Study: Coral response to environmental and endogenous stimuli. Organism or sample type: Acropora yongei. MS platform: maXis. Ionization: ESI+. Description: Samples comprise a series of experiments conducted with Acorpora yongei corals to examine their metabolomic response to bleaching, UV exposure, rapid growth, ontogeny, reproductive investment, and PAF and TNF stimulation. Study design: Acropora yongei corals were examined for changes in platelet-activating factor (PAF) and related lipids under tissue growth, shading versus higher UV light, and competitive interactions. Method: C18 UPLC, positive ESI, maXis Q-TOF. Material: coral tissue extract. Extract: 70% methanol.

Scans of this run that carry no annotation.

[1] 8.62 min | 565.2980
140.0374 (65), 158.9612 (90), 193.0782 (32), 209.0734 (29), 224.8954 (66), 226.9513 (100), 226.9954 (57), 227.9589 (61), 235.0627 (47), 240.9144 (56), 242.0091 (48), 259.1348 (19), 269.1352 (58), 290.8060 (30), 354.9077 (29), 365.1409 (31), 385.1251 (39), 385.2306 (62), 391.8720 (28), 392.2188 (41), 435.2471 (29), 435.3011 (58), 447.3121 (38), 449.1871 (46), 504.2535 (23), 504.8033 (53), 505.3043 (43), 533.2745 (60), 537.2296 (43), 537.2896 (23), 546.2343 (32), 547.2747 (65), 547.3651 (28), 548.2548 (27), 563.4001 (29), 563.4332 (20)

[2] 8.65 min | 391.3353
95.0858 (19), 123.0787 (9), 179.1434 (100), 180.1504 (15), 180.2220 (7), 184.0169 (14), 200.9297 (11), 201.1668 (10), 219.1984 (9), 221.1504 (11), 251.0453 (12), 260.8674 (6), 262.2256 (12), 315.2313 (8), 317.2805 (13), 325.2097 (12), 335.2708 (8), 336.2701 (10), 359.2924 (22), 360.2890 (9), 361.7600 (8)

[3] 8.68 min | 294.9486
115.9636 (11), 115.9798 (6), 123.0833 (12), 123.1098 (5), 126.1268 (8), 135.0799 (7), 141.0686 (11), 145.0964 (8), 150.9730 (7), 158.9651 (15), 162.9438 (8), 177.0939 (9), 181.0916 (8), 200.9300 (10), 227.1304 (8), 238.2498 (10), 250.9668 (6), 251.1434 (8), 253.0994 (12), 256.2625 (100), 257.2742 (14), 261.2227 (7), 269.1418 (9), 274.2757 (6), 293.1798 (10), 293.2071 (22)

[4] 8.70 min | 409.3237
95.0819 (25), 111.0768 (19), 113.0957 (20), 121.1010 (50), 123.1164 (30), 135.1153 (30), 136.1271 (19), 137.1346 (21), 145.0722 (19), 149.1353 (33), 157.1005 (30), 161.0539 (16), 161.0951 (27), 161.1398 (19), 163.1500 (19), 166.1012 (16), 171.0754 (17), 175.0707 (29), 189.0899 (100), 189.1601 (16), 191.1009 (16), 203.1091 (32), 203.1729 (18), 203.1922 (16), 204.1130 (31), 209.1277 (17), 213.1357 (16), 229.1185 (20), 248.1525 (16), 255.1739 (16), 267.1697 (18), 269.1520 (37), 270.1642 (23), 281.1855 (18), 293.1876 (20), 325.2118 (17)

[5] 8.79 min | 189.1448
108.8985 (8), 126.0756 (14), 127.8921 (7), 134.0954 (100), 145.0870 (18), 147.0908 (14), 149.1191 (28), 149.1447 (16), 150.1180 (16), 150.1253 (13), 165.0237 (14), 173.1071 (10), 174.1088 (7), 189.1415 (17)

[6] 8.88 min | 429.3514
107.0866 (21), 111.0789 (35), 113.0959 (16), 119.0867 (26), 123.0435 (27), 123.1186 (18), 133.0979 (16), 147.1413 (19), 150.1281 (17), 152.0829 (32), 158.9629 (24), 175.0753 (18), 175.1105 (19), 175.1422 (19), 195.0717 (16), 215.1448 (18), 219.1692 (16), 226.9440 (17), 230.1940 (17), 231.1522 (18), 239.1384 (20), 242.1663 (27), 245.1515 (19), 259.2310 (17), 260.1853 (18), 261.2118 (18), 271.2043 (19), 291.0675 (16), 313.2152 (39), 328.2415 (55), 331.2277 (19), 369.3192 (20), 379.2932 (23), 397.3106 (23), 412.3309 (100), 413.3406 (18)

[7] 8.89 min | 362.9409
110.0603 (22), 141.0567 (21), 149.0238 (22), 158.9603 (100), 165.0567 (26), 184.8739 (26), 208.1134 (25), 209.0763 (25), 220.1455 (35), 226.9466 (38), 267.2678 (14), 293.1832 (15), 303.1521 (21), 333.2083 (9), 357.1346 (21), 361.1853 (10), 361.2685 (18)

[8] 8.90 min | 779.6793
132.9849 (3), 158.9686 (8), 209.0667 (4), 226.9477 (5), 235.0892 (3), 280.0727 (5), 349.2823 (3), 353.2660 (3), 362.9029 (3), 363.1759 (3), 365.3018 (75), 366.0830 (3), 366.3027 (33), 367.0651 (3), 367.3163 (100), 368.3180 (30), 368.6999 (3), 370.3414 (4), 370.8851 (3), 371.0883 (3), 412.2281 (3), 433.3747 (3), 435.3324 (5), 436.3230 (4), 438.1939 (3), 453.3324 (4), 474.9532 (4), 492.8006 (3), 506.9274 (3), 542.8325 (4), 546.1901 (4), 549.7540 (3), 580.8100 (3), 592.2957 (4), 598.8768 (5), 646.4883 (3)

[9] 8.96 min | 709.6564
132.1236 (6), 143.0180 (7), 158.9615 (13), 164.0759 (6), 185.8897 (6), 189.1655 (6), 197.0526 (7), 216.9173 (8), 234.9371 (6), 255.1261 (6), 263.1253 (6), 281.2269 (6), 287.3170 (6), 310.9279 (6), 311.9640 (6), 315.0013 (6), 340.1456 (7), 349.2708 (15), 350.2583 (6), 363.2905 (7), 365.1591 (7), 365.3028 (77), 366.3049 (27), 366.6895 (6), 367.2593 (8), 367.3182 (100), 367.3770 (7), 368.3229 (31), 382.3097 (6), 385.2532 (7), 421.1746 (8), 432.3654 (6), 439.0077 (6), 466.8783 (6), 470.9249 (8), 479.7851 (8)

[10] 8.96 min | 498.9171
90.9723 (7), 123.0433 (19), 136.0737 (13), 158.9641 (18), 173.0803 (15), 183.0623 (19), 226.9524 (100), 227.9465 (15), 243.9475 (14), 260.9314 (5), 279.9168 (12), 280.8999 (11), 294.9326 (11), 295.1487 (11), 295.9390 (16), 323.1383 (9), 360.0545 (11), 366.2933 (16), 385.1829 (8), 390.8476 (13), 392.8647 (9), 424.3008 (11), 474.2736 (7), 481.2859 (8), 496.2715 (17), 497.1053 (20), 497.2650 (8), 497.2961 (13), 497.3849 (8)

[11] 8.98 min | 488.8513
86.9053 (89), 134.0868 (80), 135.0033 (61), 200.9521 (100), 216.9251 (100), 223.0930 (89), 226.9500 (59), 226.9770 (93), 249.1455 (95), 267.1696 (69), 277.1369 (66), 277.1932 (100), 287.0978 (77), 303.1273 (49), 304.2093 (71), 308.8889 (100), 314.1542 (77), 322.0875 (61), 336.9343 (79), 351.2498 (54), 358.8434 (59), 360.2774 (56), 391.2019 (52), 419.2328 (52), 421.3422 (95), 423.1866 (48), 423.3176 (59), 426.2668 (69), 429.3788 (64), 431.1952 (62), 434.8810 (72), 447.3029 (79), 471.2274 (51), 487.1015 (93), 487.2991 (67)

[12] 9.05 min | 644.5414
91.0537 (6), 94.0626 (5), 118.9407 (9), 121.0975 (5), 158.9640 (5), 178.1620 (5), 181.0800 (6), 181.1550 (7), 200.9506 (5), 217.0960 (6), 226.9578 (6), 233.2254 (6), 245.2265 (7), 256.2562 (6), 262.2505 (48), 263.2548 (10), 268.9382 (5), 280.2632 (11), 315.0076 (6), 358.3111 (5), 366.9059 (6), 432.7990 (7), 454.8422 (6), 490.7836 (7), 500.4780 (90), 501.4817 (37), 502.4910 (9), 518.4890 (100), 519.4919 (68), 520.4904 (19), 563.3599 (6), 567.3490 (7), 627.5321 (5), 641.4178 (6), 641.4682 (6), 642.3354 (5)

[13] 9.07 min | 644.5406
96.0858 (5), 109.0622 (6), 119.0848 (9), 124.1140 (5), 133.0936 (5), 147.1197 (6), 158.9618 (6), 161.1372 (10), 188.1076 (7), 216.9223 (5), 219.2011 (5), 226.9560 (5), 233.2198 (7), 245.2327 (5), 246.2281 (9), 257.2681 (6), 262.0545 (5), 262.2529 (50), 262.2943 (6), 263.2495 (20), 264.2570 (6), 265.2699 (5), 280.2629 (15), 281.2602 (5), 294.9435 (6), 340.3548 (6), 348.2535 (5), 445.8307 (5), 500.4812 (59), 501.4822 (23), 518.4911 (100), 519.4927 (51), 519.8699 (7), 520.5004 (19), 575.4422 (6), 625.5012 (13)

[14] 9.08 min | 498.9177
158.9633 (12), 170.0175 (7), 226.9486 (100), 227.9524 (8), 230.2206 (4), 232.8977 (8), 255.1165 (7), 258.2412 (7), 280.9065 (4), 291.1177 (8), 294.9159 (8), 294.9296 (8), 294.9369 (9), 310.9313 (8), 320.8670 (11), 362.9339 (10), 453.1978 (4), 461.2449 (7), 461.4372 (8), 466.3151 (11), 486.3154 (3), 496.1383 (8), 496.8212 (8), 497.3226 (9)

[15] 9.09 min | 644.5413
93.0631 (4), 109.0999 (3), 126.0330 (4), 133.1035 (3), 158.9623 (4), 175.1528 (3), 182.1914 (4), 193.1917 (4), 195.0912 (4), 239.2384 (3), 243.9388 (3), 245.2267 (3), 246.2250 (4), 262.2523 (40), 263.2480 (7), 264.2556 (3), 280.2668 (7), 290.2872 (4), 294.9272 (4), 308.8896 (3), 320.8679 (3), 333.0813 (4), 355.2567 (3), 362.9160 (3), 372.8979 (4), 482.1564 (4), 500.4793 (39), 501.4870 (17), 502.4864 (9), 503.4989 (4), 518.3796 (4), 518.4914 (100), 519.4965 (35), 520.5013 (10), 625.4993 (5), 625.5358 (4)

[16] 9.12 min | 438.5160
101.0592 (73), 124.0523 (26), 165.0133 (100), 169.0851 (81), 231.1281 (82), 233.1019 (69), 280.1207 (47), 309.0576 (38), 311.1393 (67), 315.1258 (67), 369.1412 (48), 371.1667 (67), 420.0941 (26)

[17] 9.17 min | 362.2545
90.9782 (97), 108.9005 (74), 123.0414 (90), 123.1143 (77), 134.9874 (92), 149.0231 (73), 158.9637 (66), 189.0101 (74), 191.0704 (63), 207.0984 (64), 219.1046 (100), 346.2150 (58), 349.1837 (60)

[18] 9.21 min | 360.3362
158.9643 (100), 185.8889 (30), 230.0537 (59), 268.3050 (69), 322.2433 (51), 345.2353 (79), 358.2578 (87)

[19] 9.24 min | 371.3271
56.9056 (17), 101.0576 (67), 102.0611 (14), 107.9648 (8), 111.0424 (86), 112.0443 (12), 113.0610 (14), 121.0921 (15), 123.1197 (10), 129.0532 (100), 129.1724 (6), 129.8814 (6), 129.9925 (4), 130.0561 (27), 147.0623 (15), 165.9206 (12), 199.0229 (9), 203.0411 (7), 274.0789 (12), 285.0090 (10), 301.0499 (8), 301.2122 (11), 305.1000 (9), 305.1591 (9), 315.2325 (6)

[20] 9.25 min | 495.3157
121.0177 (75), 135.1157 (55), 155.1053 (61), 158.9646 (93), 179.1749 (51), 184.8859 (53), 184.9481 (38), 188.1611 (31), 190.8789 (61), 192.0713 (62), 226.9494 (100), 231.1986 (46), 237.0145 (44), 254.1463 (52), 257.2810 (47), 308.1597 (45), 359.2332 (72), 380.7251 (34), 387.0889 (42), 392.2746 (56), 413.2978 (29), 420.3717 (46), 429.2769 (19), 453.3179 (67), 474.2792 (47), 475.1377 (73)

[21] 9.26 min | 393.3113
121.0219 (14), 124.0867 (13), 129.9789 (15), 149.0217 (100), 150.0244 (44), 151.0255 (12), 151.0426 (5), 151.0744 (7), 174.1281 (16), 179.1389 (13), 184.8777 (15), 218.8904 (16), 219.1113 (17), 237.0696 (16), 281.1550 (8), 281.1783 (10), 283.1808 (15), 283.8946 (7), 296.2281 (14), 298.3040 (16), 333.1581 (16), 346.1635 (14)

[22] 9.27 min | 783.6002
158.9583 (3), 184.0668 (2), 216.9221 (2), 226.9501 (4), 233.8387 (3), 268.8000 (2), 303.2742 (2), 306.8824 (3), 310.9223 (3), 329.0299 (3), 362.8444 (2), 364.7082 (3), 371.8922 (3), 378.9099 (2), 378.9409 (3), 393.1968 (3), 393.2938 (100), 394.2966 (19), 394.3625 (3), 395.2977 (4), 410.2649 (4), 411.2168 (3), 411.2773 (3), 413.2618 (58), 413.3423 (3), 414.2659 (21), 415.2689 (2), 431.2584 (2), 452.3650 (3), 454.2930 (2), 459.8240 (2), 466.8151 (3), 488.7996 (2), 533.2791 (2), 578.8762 (3), 611.4217 (3)

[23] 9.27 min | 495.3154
107.9648 (51), 137.0519 (63), 153.0475 (59), 158.9656 (49), 160.9038 (46), 181.0498 (37), 201.0383 (46), 205.0481 (48), 219.9222 (94), 226.9463 (59), 282.9096 (48), 288.9332 (80), 293.1806 (27), 381.2806 (100), 385.0203 (35), 385.2312 (21), 394.2993 (60), 413.2667 (46), 426.7941 (44), 439.1883 (78), 452.2211 (63), 452.4031 (38), 453.2416 (46), 478.5317 (80), 483.7834 (70), 492.2508 (43), 493.2492 (65), 493.3045 (74), 493.5542 (33)

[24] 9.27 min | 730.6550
158.9683 (25), 159.0361 (11), 226.9518 (19), 243.9335 (10), 254.8988 (12), 289.2073 (12), 300.0114 (12), 302.1420 (9), 319.9032 (13), 320.8756 (11), 325.7279 (13), 326.8927 (14), 336.9174 (16), 341.1976 (11), 365.1872 (15), 367.0645 (15), 371.1557 (12), 388.8431 (13), 392.2401 (10), 393.2937 (100), 394.3016 (47), 395.2997 (10), 395.9568 (11), 436.8517 (14), 437.1928 (11), 456.8355 (14), 456.8969 (12), 462.1571 (9), 497.8344 (12), 509.2444 (11), 525.8097 (10), 592.2641 (10), 624.8552 (9), 686.4529 (11), 694.7476 (16), 727.5350 (25)

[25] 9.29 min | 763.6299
158.9655 (6), 159.9773 (4), 200.9494 (4), 216.9149 (4), 226.9520 (6), 242.9167 (4), 252.1311 (4), 276.9316 (4), 283.1527 (4), 287.9753 (4), 294.9506 (5), 309.2109 (4), 320.8637 (5), 324.8867 (6), 336.9202 (11), 337.9269 (4), 352.9037 (5), 353.9031 (6), 388.7143 (3), 393.2965 (100), 394.2986 (28), 395.3116 (4), 396.2646 (4), 396.9463 (6), 404.9120 (5), 420.8799 (4), 421.9145 (4), 422.8634 (4), 437.2292 (4), 489.8905 (3), 604.8741 (4), 608.8158 (3), 625.4319 (4), 677.6118 (4), 730.8004 (4), 745.5128 (4)

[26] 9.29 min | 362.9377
90.9780 (19), 122.9771 (18), 158.9619 (100), 221.0526 (12), 226.9490 (24), 229.0326 (13), 240.0499 (12), 275.1593 (25), 285.8348 (8), 289.0672 (21), 294.1308 (24), 294.9297 (14), 307.2298 (17), 322.1483 (10), 347.1813 (17), 360.1982 (13), 361.2444 (20), 361.2722 (19)

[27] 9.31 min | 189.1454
106.9070 (10), 118.9630 (10), 119.0716 (12), 120.9641 (11), 128.9633 (14), 134.0978 (100), 135.1055 (13), 141.9944 (5), 148.1232 (14), 149.1174 (60), 150.1233 (4), 157.0835 (8), 173.1044 (12), 174.1297 (25), 175.1291 (8)

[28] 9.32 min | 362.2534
108.0796 (60), 115.8792 (39), 121.0889 (52), 121.1042 (64), 157.0037 (35), 158.9655 (100), 172.1160 (87), 177.0835 (57), 203.1735 (35), 230.0613 (16), 240.0566 (47), 241.2700 (34), 348.1507 (38)

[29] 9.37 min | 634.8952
45.0288 (16), 90.9735 (24), 158.9642 (27), 200.9606 (14), 226.9496 (100), 226.9830 (14), 227.9534 (15), 230.9339 (11), 243.9413 (16), 263.1274 (19), 277.1170 (16), 291.2401 (15), 294.8582 (14), 294.9367 (16), 307.0553 (13), 314.8637 (12), 335.1759 (19), 362.8772 (15), 362.9312 (14), 369.0869 (16), 388.8908 (12), 393.2949 (15), 394.8870 (14), 410.8363 (15), 433.2267 (14), 448.7984 (14), 475.3579 (14), 482.2165 (13), 508.8752 (14), 543.3998 (15), 546.2333 (17), 546.8522 (12), 569.3926 (15), 574.4500 (16), 576.3356 (15), 633.1550 (12)

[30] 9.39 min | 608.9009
158.9668 (10), 184.8896 (15), 200.9516 (100), 215.1069 (17), 222.1307 (13), 226.9545 (16), 253.1810 (10), 253.8813 (15), 268.9550 (17), 270.9692 (12), 270.9922 (9), 282.0617 (15), 292.8689 (15), 301.1345 (15), 310.9241 (10), 321.2305 (10), 336.9180 (15), 349.2494 (10), 371.1003 (15), 374.8978 (17), 375.2909 (12), 393.2956 (24), 394.3015 (13), 413.2526 (15), 418.8576 (15), 422.1469 (11), 445.8305 (10), 453.8079 (10), 455.3185 (9), 471.2442 (10), 488.4153 (11), 491.3533 (12), 493.3184 (12), 518.7993 (13), 606.6023 (9), 607.3819 (10)

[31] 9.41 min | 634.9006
90.9740 (9), 122.0297 (11), 158.9622 (16), 176.9688 (9), 200.9490 (14), 226.9490 (100), 267.1984 (11), 274.9937 (10), 276.0904 (12), 280.1961 (9), 294.8679 (9), 294.9403 (22), 298.9142 (13), 301.8910 (8), 362.9178 (12), 363.1382 (12), 363.8477 (11), 370.8585 (18), 393.3059 (8), 407.2412 (9), 413.2755 (11), 429.1553 (8), 434.8968 (12), 450.8785 (8), 473.3068 (10), 495.2426 (10), 515.4273 (11), 519.8011 (14), 523.6013 (10), 531.8763 (10), 544.4662 (10), 568.8151 (8), 570.4254 (12), 602.3791 (13), 632.3928 (18), 632.4645 (11)

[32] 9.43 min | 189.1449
91.0540 (20), 106.9053 (18), 115.0556 (16), 116.8515 (6), 120.0812 (12), 132.0666 (9), 134.0954 (100), 135.1040 (19), 147.1339 (19), 148.1148 (17), 149.1185 (89), 150.1173 (23), 159.0909 (29), 160.1055 (12), 160.1259 (16), 173.1054 (13), 185.1174 (12), 187.1184 (13)

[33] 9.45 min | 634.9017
135.0037 (6), 158.9632 (21), 158.9975 (8), 163.1118 (7), 164.9367 (5), 200.9584 (8), 216.9243 (5), 218.9221 (6), 226.9520 (100), 243.9483 (7), 263.1262 (7), 265.1088 (6), 276.9324 (6), 288.9225 (6), 294.9427 (5), 305.2143 (8), 335.1696 (11), 352.0197 (5), 360.7055 (5), 362.9237 (6), 363.1628 (6), 363.9369 (5), 365.8909 (6), 380.2863 (6), 382.8326 (4), 393.2803 (4), 413.2534 (6), 421.9197 (5), 430.9073 (7), 436.8976 (5), 485.2820 (8), 569.2975 (6), 597.4442 (6), 629.0872 (6), 633.1670 (6), 633.3423 (7)

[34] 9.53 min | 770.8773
158.9606 (10), 200.9521 (12), 226.9485 (100), 227.1540 (10), 230.9883 (11), 243.9320 (17), 262.1449 (15), 285.1184 (12), 294.9382 (44), 295.9424 (13), 308.2631 (17), 311.9289 (11), 314.1472 (12), 320.2186 (11), 362.9249 (39), 364.9235 (15), 385.2338 (12), 409.0351 (20), 429.8985 (13), 430.9090 (24), 431.6788 (10), 441.3083 (15), 470.2386 (11), 472.8964 (12), 498.8952 (19), 498.9263 (10), 566.8860 (11), 568.2467 (10), 586.5860 (18), 612.8636 (15), 635.8972 (19), 641.2582 (9), 659.5294 (11), 677.4613 (12), 693.7665 (10), 743.3242 (10)

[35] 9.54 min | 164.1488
95.0004 (2), 105.0680 (8), 106.0632 (7), 107.0741 (8), 119.0671 (6), 120.0791 (28), 121.0864 (15), 121.1095 (5), 122.0717 (5), 122.0959 (7), 132.0802 (3), 134.0961 (100), 135.1029 (98), 135.1323 (10), 136.1056 (18), 137.0878 (5), 146.0976 (7), 147.9823 (6), 148.0865 (5), 148.1122 (33), 149.1180 (29), 149.8183 (4), 150.1217 (7), 151.0877 (5)

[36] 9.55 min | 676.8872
115.0726 (24), 120.9879 (13), 158.9631 (12), 197.0694 (14), 197.9701 (11), 200.9506 (100), 201.9465 (14), 217.1846 (11), 228.0758 (12), 234.1174 (16), 238.9196 (12), 268.9379 (22), 270.9779 (15), 284.9102 (18), 291.2606 (13), 295.1830 (13), 308.0990 (15), 328.8987 (17), 336.9181 (21), 337.9324 (12), 340.3660 (13), 357.1490 (20), 371.1621 (16), 378.9242 (18), 385.2769 (12), 393.2950 (12), 476.2305 (12), 491.7687 (12), 520.3696 (13), 521.8370 (18), 522.8558 (11), 535.4175 (15), 582.8758 (14), 599.7603 (12), 674.4346 (12), 674.5638 (13)

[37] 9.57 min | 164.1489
91.0542 (5), 93.0726 (9), 106.0614 (14), 107.0722 (6), 109.0896 (7), 120.0789 (26), 120.0988 (6), 121.0880 (11), 121.9093 (4), 122.0896 (8), 128.9633 (7), 134.0958 (71), 135.0614 (7), 135.1031 (100), 136.1042 (11), 137.1091 (8), 142.0845 (4), 147.0786 (6), 148.1075 (11), 149.1174 (14), 150.1282 (4), 161.8635 (6), 164.1456 (22)

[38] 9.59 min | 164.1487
91.0598 (8), 93.0706 (4), 94.0640 (10), 105.0614 (10), 106.0656 (5), 107.0695 (6), 115.0535 (7), 118.0572 (9), 120.0819 (30), 121.0856 (13), 123.1009 (8), 131.0714 (7), 134.0939 (70), 134.1285 (9), 135.1031 (100), 136.1097 (16), 136.8341 (6), 146.1001 (8), 147.0833 (7), 148.0866 (8), 148.1123 (18), 149.1207 (16), 150.1222 (12)

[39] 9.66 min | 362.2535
140.9554 (26), 158.9624 (100), 160.8010 (25), 204.1437 (12), 226.9405 (26), 241.0647 (15), 242.0483 (18), 250.1655 (21), 259.0248 (32), 274.1657 (46), 292.2660 (21), 297.1309 (22), 303.1924 (24), 323.1662 (11), 333.2104 (17), 348.1377 (21)

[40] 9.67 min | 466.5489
107.9617 (48), 187.9517 (100), 199.0940 (58), 214.2552 (57), 222.1570 (58), 235.1253 (54), 242.2837 (35), 259.1081 (64), 264.1393 (81), 295.1548 (58), 304.0142 (55), 329.1107 (74), 345.2215 (38), 353.2136 (72), 365.1811 (42), 369.3651 (100), 405.2193 (67), 432.3851 (49), 464.3007 (62), 464.7339 (88)
